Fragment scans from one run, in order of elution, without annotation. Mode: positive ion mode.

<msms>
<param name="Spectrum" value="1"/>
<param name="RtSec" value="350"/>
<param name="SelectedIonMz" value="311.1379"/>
<mz_array>167.104 163.035 150.104 149.151 149.098 145.029 127.037 122.101 121.101 117.028 111.041 109.029 105.068 99.041 97.026 93.069 93.033 91.087 91.057 85.028 81.031 80.058 79.052 69.034</mz_array>
<intensity_array>19 6 13 6 100 4 7 6 37 5 13 12 8 9 4 56 7 4 6 10 18 5 32 13</intensity_array>
</msms>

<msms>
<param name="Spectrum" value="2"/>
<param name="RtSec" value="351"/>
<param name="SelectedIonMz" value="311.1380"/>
<mz_array>167.106 164.043 162.109 161.055 150.098 149.096 145.097 136.034 131.083 127.040 121.102 119.083 111.045 109.031 105.078 99.044 97.036 93.070 85.028 81.076 81.033 79.054 77.038 69.037 67.055</mz_array>
<intensity_array>16 7 5 6 14 100 7 5 7 8 35 6 7 9 6 9 5 57 6 6 20 12 8 6 11</intensity_array>
</msms>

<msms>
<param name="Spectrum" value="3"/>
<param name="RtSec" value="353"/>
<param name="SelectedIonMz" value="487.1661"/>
<mz_array>340.111 339.152 339.106 321.144 321.096 195.069 179.070 178.058 177.055 163.043 145.027 131.072</mz_array>
<intensity_array>3 4 11 3 6 2 3 16 100 2 3 2</intensity_array>
</msms>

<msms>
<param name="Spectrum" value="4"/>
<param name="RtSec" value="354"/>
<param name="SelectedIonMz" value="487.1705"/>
<mz_array>340.103 339.107 321.142 321.097 195.065 178.057 177.055 145.030</mz_array>
<intensity_array>5 14 3 7 5 15 100 3</intensity_array>
</msms>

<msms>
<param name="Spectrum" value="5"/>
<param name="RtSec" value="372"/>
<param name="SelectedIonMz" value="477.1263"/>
<mz_array>326.165 326.099 325.091 312.143 181.055 164.042 163.040 153.055 149.093 135.051 111.039 107.048 97.027</mz_array>
<intensity_array>8 8 22 5 5 13 100 8 4 4 4 4 9</intensity_array>
</msms>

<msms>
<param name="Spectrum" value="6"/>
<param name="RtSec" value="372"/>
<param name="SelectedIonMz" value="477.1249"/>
<mz_array>325.088 181.050 179.055 167.103 164.042 163.039 153.054 150.104 97.028 85.029</mz_array>
<intensity_array>14 4 2 3 12 100 5 2 6 4</intensity_array>
</msms>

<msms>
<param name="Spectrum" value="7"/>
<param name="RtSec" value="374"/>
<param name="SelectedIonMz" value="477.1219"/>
<mz_array>326.136 326.099 325.088 317.063 307.087 181.051 164.094 164.043 163.039 153.058 135.046 127.040 123.068 107.061 99.047 97.028 73.035</mz_array>
<intensity_array>4 5 23 2 4 4 2 10 100 4 4 3 2 2 2 12 3</intensity_array>
</msms>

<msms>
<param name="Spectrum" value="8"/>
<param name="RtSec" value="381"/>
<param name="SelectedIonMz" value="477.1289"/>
<mz_array>326.104 325.089 317.076 307.132 307.078 181.050 165.054 164.042 163.039 153.053 149.102 145.032 135.046 97.029</mz_array>
<intensity_array>4 23 3 2 3 8 2 13 100 6 2 4 2 7</intensity_array>
</msms>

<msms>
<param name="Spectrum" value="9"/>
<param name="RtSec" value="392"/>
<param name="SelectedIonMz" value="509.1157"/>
<mz_array>443.095 349.081 348.240 348.079 347.076 329.160 313.192 312.148 311.155 294.140 293.134 181.085 180.067 179.068 168.133 168.105 167.107 151.082 150.102 149.095 145.052 137.081 127.038 97.027 85.026 79.050</mz_array>
<intensity_array>3 6 3 28 100 4 3 5 12 4 10 5 3 15 4 3 12 3 8 60 6 4 6 5 13 3</intensity_array>
</msms>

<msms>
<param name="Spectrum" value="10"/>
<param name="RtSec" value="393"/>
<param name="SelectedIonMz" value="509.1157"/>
<mz_array>349.079 348.078 347.076 312.148 311.149 293.138 181.083 180.071 179.068 169.115 168.115 167.108 161.055 150.099 149.095 145.049 133.131 127.038 122.104 121.101 109.026 97.028 85.027 81.034</mz_array>
<intensity_array>5 15 100 4 13 10 5 3 8 2 3 5 4 8 39 8 2 4 2 4 3 4 7 3</intensity_array>
</msms>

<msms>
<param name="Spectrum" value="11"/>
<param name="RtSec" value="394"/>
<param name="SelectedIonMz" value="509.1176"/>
<mz_array>349.073 348.081 347.077 312.166 311.146 294.136 293.139 179.070 168.107 167.110 150.098 149.097 145.047 127.041 121.101 97.029 85.027</mz_array>
<intensity_array>4 21 100 2 9 3 5 8 2 7 6 23 4 4 2 3 8</intensity_array>
</msms>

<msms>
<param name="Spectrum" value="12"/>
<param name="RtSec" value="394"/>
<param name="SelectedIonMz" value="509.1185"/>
<mz_array>349.085 348.078 347.075 312.157 311.149 293.136 179.072 167.106 150.099 149.097 145.049 127.035 97.027 85.029</mz_array>
<intensity_array>3 18 100 3 5 4 4 5 4 19 6 4 4 5</intensity_array>
</msms>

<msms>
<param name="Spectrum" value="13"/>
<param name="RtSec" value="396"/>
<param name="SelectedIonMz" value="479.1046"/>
<mz_array>319.077 318.069 317.066 145.051 127.039 97.027 85.029</mz_array>
<intensity_array>2 19 100 3 4 2 13</intensity_array>
</msms>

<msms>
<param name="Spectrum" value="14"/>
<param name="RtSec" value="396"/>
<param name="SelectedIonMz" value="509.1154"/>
<mz_array>349.089 348.080 347.077 311.145 149.098 145.053 127.039 97.030 85.030</mz_array>
<intensity_array>2 18 100 3 10 3 2 3 7</intensity_array>
</msms>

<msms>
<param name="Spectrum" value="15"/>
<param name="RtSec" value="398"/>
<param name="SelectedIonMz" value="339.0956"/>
<mz_array>321.089 314.985 268.223 207.082 179.071 178.060 177.055 175.154 165.126 149.061 145.029 134.045 121.063 117.054 117.030 109.032 97.037 85.065 85.029 81.071 81.034 80.055 67.052</mz_array>
<intensity_array>5 5 7 6 8 14 100 7 5 6 48 5 7 8 7 6 5 8 6 6 16 7 5</intensity_array>
</msms>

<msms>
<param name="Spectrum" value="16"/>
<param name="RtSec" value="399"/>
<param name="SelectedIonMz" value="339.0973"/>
<mz_array>209.081 179.171 179.058 178.088 178.057 177.056 161.128 146.032 145.032 127.043 117.032 109.031 97.076 97.027 85.027 81.033 69.032</mz_array>
<intensity_array>4 5 4 5 13 100 4 5 25 5 4 8 4 5 8 7 5</intensity_array>
</msms>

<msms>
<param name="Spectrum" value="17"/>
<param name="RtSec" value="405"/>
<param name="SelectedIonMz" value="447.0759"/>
<mz_array>273.081 272.059 271.063 267.218 173.136 164.108 149.094 93.072</mz_array>
<intensity_array>6 11 100 6 5 9 13 6</intensity_array>
</msms>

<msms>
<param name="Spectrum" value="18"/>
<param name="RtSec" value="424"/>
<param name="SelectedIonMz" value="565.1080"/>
<mz_array>399.210 318.146 318.067 317.069 177.051 145.050 127.041 109.028 105.018 85.038</mz_array>
<intensity_array>7 9 11 100 12 10 12 15 5 7</intensity_array>
</msms>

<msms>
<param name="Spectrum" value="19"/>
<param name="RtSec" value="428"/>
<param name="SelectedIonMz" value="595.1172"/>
<mz_array>348.073 347.251 347.074 231.051 159.030 127.037 109.025 105.022 99.044 85.028</mz_array>
<intensity_array>16 7 100 10 6 14 6 5 8 5</intensity_array>
</msms>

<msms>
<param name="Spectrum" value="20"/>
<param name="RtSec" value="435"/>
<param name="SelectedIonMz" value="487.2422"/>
<mz_array>338.808 312.152 311.148 295.187 294.127 293.141 195.073 177.047 167.106 159.098 150.103 149.096 145.051 142.111 141.091 121.100 111.046 109.134 97.129 93.067 85.028</mz_array>
<intensity_array>3 3 19 2 5 11 3 3 12 4 6 100 2 2 13 10 4 3 3 6 7</intensity_array>
</msms>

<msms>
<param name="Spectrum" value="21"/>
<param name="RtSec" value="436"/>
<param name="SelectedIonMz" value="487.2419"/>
<mz_array>327.152 312.151 311.240 311.149 293.136 261.243 179.076 168.111 167.105 159.096 150.100 149.096 145.050 141.091 127.034 121.102 97.031 95.087 93.069 85.025</mz_array>
<intensity_array>2 6 4 34 9 2 4 4 20 4 8 100 2 10 4 5 4 3 4 4</intensity_array>
</msms>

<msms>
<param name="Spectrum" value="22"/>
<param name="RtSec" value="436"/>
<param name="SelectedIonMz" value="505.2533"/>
<mz_array>329.159 323.129 313.148 312.152 311.149 293.142 275.126 179.071 177.111 168.111 167.109 159.100 150.096 149.096 145.048 141.092 139.108 121.098 111.046 97.047 95.087 93.067 82.073 81.070</mz_array>
<intensity_array>30 2 2 7 51 13 4 6 4 8 47 7 16 100 3 9 4 8 5 2 3 4 3 8</intensity_array>
</msms>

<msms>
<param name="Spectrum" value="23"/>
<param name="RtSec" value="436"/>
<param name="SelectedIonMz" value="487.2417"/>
<mz_array>312.152 311.148 294.132 293.145 168.105 167.105 159.104 150.099 149.096 142.090 141.092 121.102 97.031 93.068</mz_array>
<intensity_array>5 27 2 11 3 21 4 9 100 3 10 5 3 3</intensity_array>
</msms>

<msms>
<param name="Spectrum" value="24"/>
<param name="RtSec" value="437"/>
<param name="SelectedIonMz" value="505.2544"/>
<mz_array>330.167 329.156 312.155 311.147 293.141 275.122 179.066 177.107 168.112 167.182 167.110 159.104 150.102 149.181 149.097 142.094 141.092 139.114 127.038 121.101 111.042 99.083 99.039 95.083 85.033 81.071 79.053 69.032</mz_array>
<intensity_array>4 24 14 58 10 3 2 3 7 2 48 8 15 2 100 5 8 3 5 9 4 2 2 3 3 13 3 2</intensity_array>
</msms>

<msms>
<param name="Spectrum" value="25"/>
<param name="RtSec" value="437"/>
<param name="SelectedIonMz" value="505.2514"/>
<mz_array>330.173 329.161 312.156 311.151 294.140 293.139 179.074 177.116 168.111 167.107 160.108 159.106 150.100 149.096 145.053 141.090 139.117 127.039 121.101 111.044 93.069 81.070</mz_array>
<intensity_array>3 19 8 53 3 12 2 2 5 48 2 7 13 100 3 12 2 3 12 4 2 11</intensity_array>
</msms>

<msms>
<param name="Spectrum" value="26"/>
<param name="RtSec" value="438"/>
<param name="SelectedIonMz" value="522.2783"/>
<mz_array>330.164 329.159 313.154 312.150 311.243 311.149 293.141 197.081 180.076 179.069 177.112 169.090 168.108 167.109 165.054 161.060 159.103 151.079 150.098 149.096 147.047 142.096 141.091 133.068 127.041 121.101 97.028 81.069</mz_array>
<intensity_array>13 42 4 15 4 87 12 30 8 55 7 5 13 57 38 13 13 12 6 100 21 5 18 5 5 12 4 12</intensity_array>
</msms>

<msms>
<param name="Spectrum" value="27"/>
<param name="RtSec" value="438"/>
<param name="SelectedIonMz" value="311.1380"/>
<mz_array>167.105 150.123 149.097 147.119 131.085 125.060 123.117 121.101 119.089 115.058 111.044 109.097 109.029 107.083 105.071 97.067 95.084 94.072 93.070 91.054 85.027 81.096 81.070 81.033 79.055 69.068 69.033 67.054</mz_array>
<intensity_array>16 8 100 5 7 5 7 41 6 6 7 8 6 17 9 6 27 8 42 11 9 6 29 14 18 6 9 10</intensity_array>
</msms>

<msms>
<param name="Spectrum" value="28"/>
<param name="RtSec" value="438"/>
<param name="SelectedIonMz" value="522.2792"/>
<mz_array>330.167 329.161 312.152 311.147 293.140 198.081 197.080 180.071 179.070 178.103 177.110 168.111 167.107 165.056 161.060 159.101 151.078 150.099 149.096 147.041 141.092 135.080 133.067 127.045 121.111 119.050 93.073 81.069</mz_array>
<intensity_array>7 42 15 88 18 5 24 4 49 3 6 9 68 24 7 8 4 15 100 10 13 4 4 4 4 3 4 10</intensity_array>
</msms>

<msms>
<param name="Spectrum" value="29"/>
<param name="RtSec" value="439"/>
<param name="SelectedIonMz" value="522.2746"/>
<mz_array>330.172 329.164 312.153 311.150 293.140 275.138 237.090 197.083 179.073 177.113 168.108 167.108 165.054 161.058 159.101 151.074 150.100 149.097 147.044 145.049 141.092 139.114 133.066 121.100 111.045 109.062 93.069 81.074</mz_array>
<intensity_array>6 40 17 100 8 5 4 19 43 11 7 53 28 7 10 5 9 99 8 4 14 5 5 15 5 4 6 5</intensity_array>
</msms>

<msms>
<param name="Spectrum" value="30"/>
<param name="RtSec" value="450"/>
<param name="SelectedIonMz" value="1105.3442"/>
<mz_array>554.203 553.193 535.187 393.140 392.138 391.300 391.140 389.129 379.029 375.128 374.150 373.124 360.178 359.139 341.128 339.117 323.117 198.095 197.082 196.072 195.064 179.072 177.056</mz_array>
<intensity_array>11 20 8 6 20 4 100 4 4 4 5 28 4 6 12 9 13 5 23 12 46 23 12</intensity_array>
</msms>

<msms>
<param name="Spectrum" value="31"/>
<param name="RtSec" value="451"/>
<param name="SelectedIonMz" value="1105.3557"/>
<mz_array>933.158 923.175 555.165 554.205 553.191 535.191 442.004 393.139 392.142 391.140 374.124 373.128 359.124 342.150 341.126 339.101 323.129 198.077 197.082 196.065 195.065 179.067 177.055</mz_array>
<intensity_array>5 4 5 8 31 6 4 6 13 100 9 21 4 4 4 5 5 5 21 6 42 15 18</intensity_array>
</msms>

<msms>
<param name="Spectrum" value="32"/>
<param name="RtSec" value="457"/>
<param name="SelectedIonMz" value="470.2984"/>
<mz_array>454.307 453.305 452.301 409.319 408.325 408.294 393.305 392.296 366.301 348.295 332.269 177.165 163.044 149.132 135.153 133.099 109.104 107.085 95.086 88.041 81.071 71.047</mz_array>
<intensity_array>12 35 100 6 32 26 6 11 19 15 8 6 7 9 5 9 7 7 13 7 6 9</intensity_array>
</msms>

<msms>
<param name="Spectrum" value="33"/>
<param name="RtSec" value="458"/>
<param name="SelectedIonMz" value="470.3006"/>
<mz_array>470.305 454.308 453.310 452.460 452.301 450.323 409.378 409.311 408.370 408.309 392.273 366.293 349.286 348.290 288.272 271.241 184.080 175.148 163.038 135.116 133.098 123.125 104.108 97.041 95.083 81.068 78.035</mz_array>
<intensity_array>15 9 18 4 100 5 7 10 6 17 11 13 8 6 5 9 7 5 6 7 5 6 4 4 5 8 4</intensity_array>
</msms>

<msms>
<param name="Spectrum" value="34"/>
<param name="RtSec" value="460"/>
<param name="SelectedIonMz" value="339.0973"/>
<mz_array>305.271 267.237 267.201 260.170 256.220 225.174 179.109 178.057 177.054 173.128 149.087 147.118 145.102 145.028 137.055 135.117 134.054 123.115 122.110 117.034 109.100 109.025 108.089 107.091 96.104 95.089 83.088 81.069</mz_array>
<intensity_array>7 6 6 7 7 5 7 18 100 5 10 8 8 26 7 11 6 7 5 8 10 6 7 6 6 6 6 12</intensity_array>
</msms>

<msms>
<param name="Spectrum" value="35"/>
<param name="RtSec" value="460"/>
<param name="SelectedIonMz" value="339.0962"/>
<mz_array>285.249 257.227 179.116 178.059 177.120 177.054 173.143 149.135 149.094 149.065 147.124 147.037 145.028 135.116 125.114 123.117 122.154 122.104 121.101 119.086 117.033 109.098 107.085 97.027 95.087 81.068 69.034 67.052</mz_array>
<intensity_array>3 5 3 10 6 100 6 4 4 4 5 5 35 5 4 10 3 3 5 6 5 5 11 4 9 7 4 6</intensity_array>
</msms>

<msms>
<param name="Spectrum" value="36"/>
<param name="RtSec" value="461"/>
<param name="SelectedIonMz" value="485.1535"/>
<mz_array>339.103 323.099 287.087 195.070 178.103 178.059 177.055 147.068 146.036 129.056 99.043 87.046 86.038 85.029 71.048</mz_array>
<intensity_array>9 5 4 5 5 4 100 8 6 10 4 5 6 20 24</intensity_array>
</msms>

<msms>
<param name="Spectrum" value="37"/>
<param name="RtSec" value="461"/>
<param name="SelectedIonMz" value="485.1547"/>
<mz_array>482.163 424.375 339.110 329.266 287.102 260.140 207.089 195.068 179.067 178.062 177.057 147.068 145.031 129.058 127.040 85.030 72.051 71.048</mz_array>
<intensity_array>3 3 12 4 5 3 4 5 5 6 100 10 4 17 3 28 3 11</intensity_array>
</msms>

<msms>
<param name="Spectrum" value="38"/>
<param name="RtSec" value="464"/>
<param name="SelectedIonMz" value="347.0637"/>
<mz_array>333.105 333.054 332.052 331.045 319.077 318.065 314.041 297.030 287.051 286.045 275.053 258.053 200.017 137.018</mz_array>
<intensity_array>9 17 100 8 15 8 82 9 10 55 13 18 8 9</intensity_array>
</msms>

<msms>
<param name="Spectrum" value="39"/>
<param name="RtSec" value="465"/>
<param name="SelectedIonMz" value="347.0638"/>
<mz_array>345.083 334.054 333.058 332.052 331.085 331.044 319.093 318.071 317.066 317.026 315.076 315.042 314.253 314.041 302.362 302.055 297.034 290.061 288.047 287.051 286.046 259.074 258.054 199.011 150.033 135.049 123.045 109.101</mz_array>
<intensity_array>4 4 21 100 6 10 3 3 6 3 10 9 3 62 3 3 5 3 3 9 76 4 15 4 3 4 3 3</intensity_array>
</msms>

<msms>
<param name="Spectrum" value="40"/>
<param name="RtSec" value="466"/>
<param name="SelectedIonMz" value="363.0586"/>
<mz_array>346.059 345.060 331.040 318.067 317.070 315.086 314.041 313.030 303.050 302.072 302.036 289.055 287.057 286.044 285.039 274.135 274.034 259.051 245.055 181.015 166.999 153.016 150.032 137.022 111.091</mz_array>
<intensity_array>29 100 33 17 44 7 7 20 9 13 13 6 12 5 23 6 5 10 7 6 7 7 13 14 9</intensity_array>
</msms>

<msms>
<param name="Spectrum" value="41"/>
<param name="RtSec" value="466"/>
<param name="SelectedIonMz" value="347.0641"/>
<mz_array>334.063 333.056 332.052 331.047 317.063 315.046 314.043 302.051 297.040 287.049 286.047 258.051 137.023</mz_array>
<intensity_array>4 15 100 7 3 14 61 2 2 8 46 15 4</intensity_array>
</msms>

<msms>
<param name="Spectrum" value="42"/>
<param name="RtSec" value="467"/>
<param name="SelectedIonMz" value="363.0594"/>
<mz_array>347.071 346.064 345.059 332.051 331.046 330.034 318.069 317.064 314.037 313.038 304.055 303.085 303.040 302.042 296.022 289.073 288.057 287.049 286.041 285.041 274.059 259.060 231.057 181.012 166.990 150.034 137.070 137.022</mz_array>
<intensity_array>3 19 100 3 21 5 10 39 4 12 7 3 5 18 4 5 3 8 5 25 5 5 3 4 4 6 3 10</intensity_array>
</msms>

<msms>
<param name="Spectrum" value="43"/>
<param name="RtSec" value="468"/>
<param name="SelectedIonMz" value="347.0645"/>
<mz_array>333.055 332.053 331.046 317.059 315.046 314.043 303.047 302.041 297.040 287.050 286.048 259.055 258.050 137.025</mz_array>
<intensity_array>14 100 6 2 11 67 3 3 2 10 49 3 16 2</intensity_array>
</msms>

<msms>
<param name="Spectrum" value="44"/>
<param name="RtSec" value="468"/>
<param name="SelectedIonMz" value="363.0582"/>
<mz_array>347.069 346.064 345.061 332.055 331.046 330.039 318.068 317.065 314.035 313.035 304.067 303.050 302.043 296.031 289.068 287.055 286.042 285.040 258.048 257.045 203.079 199.025 181.013 166.995 153.011 150.033 138.028 137.022</mz_array>
<intensity_array>4 22 100 3 17 4 7 35 3 12 3 8 11 3 5 7 4 28 3 3 2 2 6 3 2 5 3 13</intensity_array>
</msms>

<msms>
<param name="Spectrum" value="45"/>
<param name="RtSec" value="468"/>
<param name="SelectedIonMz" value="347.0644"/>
<mz_array>334.058 333.056 332.051 331.041 315.047 314.041 303.047 297.039 287.050 286.047 259.057 258.051 137.023</mz_array>
<intensity_array>3 16 100 7 11 71 2 2 9 56 2 17 2</intensity_array>
</msms>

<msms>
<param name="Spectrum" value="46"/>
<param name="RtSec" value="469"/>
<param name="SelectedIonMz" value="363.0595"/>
<mz_array>347.074 346.064 345.060 332.050 331.044 330.045 319.077 318.064 317.066 314.043 313.032 304.057 303.049 302.043 289.074 288.049 287.052 286.042 285.037 274.042 259.058 258.048 257.045 229.046 181.012 153.017 150.029 137.024</mz_array>
<intensity_array>3 17 100 4 22 4 5 6 37 4 14 4 5 12 4 3 10 7 20 3 4 3 2 2 5 5 6 12</intensity_array>
</msms>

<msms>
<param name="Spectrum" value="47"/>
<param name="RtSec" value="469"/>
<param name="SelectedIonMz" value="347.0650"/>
<mz_array>345.057 334.055 333.056 332.052 331.045 315.046 314.042 303.047 302.045 297.040 287.051 286.048 259.055 258.053 137.023</mz_array>
<intensity_array>2 2 16 100 6 12 72 2 2 2 8 58 2 17 3</intensity_array>
</msms>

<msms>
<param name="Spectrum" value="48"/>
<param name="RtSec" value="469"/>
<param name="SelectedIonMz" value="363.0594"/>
<mz_array>347.068 346.064 345.195 345.061 332.048 331.045 330.043 319.075 318.068 317.066 314.039 313.034 304.056 303.050 302.042 289.096 289.064 287.053 286.045 285.038 274.054 259.060 257.042 231.062 181.016 150.033 137.022</mz_array>
<intensity_array>3 20 2 100 5 21 3 5 7 43 4 13 3 6 11 2 3 9 3 17 4 3 4 3 4 6 12</intensity_array>
</msms>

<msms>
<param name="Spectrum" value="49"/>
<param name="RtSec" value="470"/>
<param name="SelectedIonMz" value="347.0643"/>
<mz_array>334.057 333.057 332.052 331.043 315.044 314.041 303.049 297.041 287.051 286.047 259.054 258.054 137.023</mz_array>
<intensity_array>2 15 100 6 11 69 2 2 8 54 3 17 2</intensity_array>
</msms>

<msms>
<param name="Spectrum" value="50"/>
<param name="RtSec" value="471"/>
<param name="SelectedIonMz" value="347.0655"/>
<mz_array>334.060 333.055 332.053 331.044 315.045 314.042 287.052 286.047 258.052 137.023</mz_array>
<intensity_array>3 18 100 7 10 66 9 53 15 3</intensity_array>
</msms>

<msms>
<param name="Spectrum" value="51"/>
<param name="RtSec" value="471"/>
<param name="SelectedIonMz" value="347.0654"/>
<mz_array>334.053 333.056 332.053 331.044 317.064 315.045 314.042 303.049 302.043 297.037 287.053 286.047 259.060 258.053 137.025</mz_array>
<intensity_array>3 17 100 6 3 12 69 2 3 2 9 54 3 15 3</intensity_array>
</msms>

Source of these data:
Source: Eremophila mirabilis
Mass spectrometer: micrOTOF-Q II
Study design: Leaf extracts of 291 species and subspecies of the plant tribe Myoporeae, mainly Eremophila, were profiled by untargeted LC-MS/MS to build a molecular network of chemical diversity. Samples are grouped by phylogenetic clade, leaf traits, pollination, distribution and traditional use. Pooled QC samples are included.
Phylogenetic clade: h11
Setting: eremean
Material: leaf extract
Data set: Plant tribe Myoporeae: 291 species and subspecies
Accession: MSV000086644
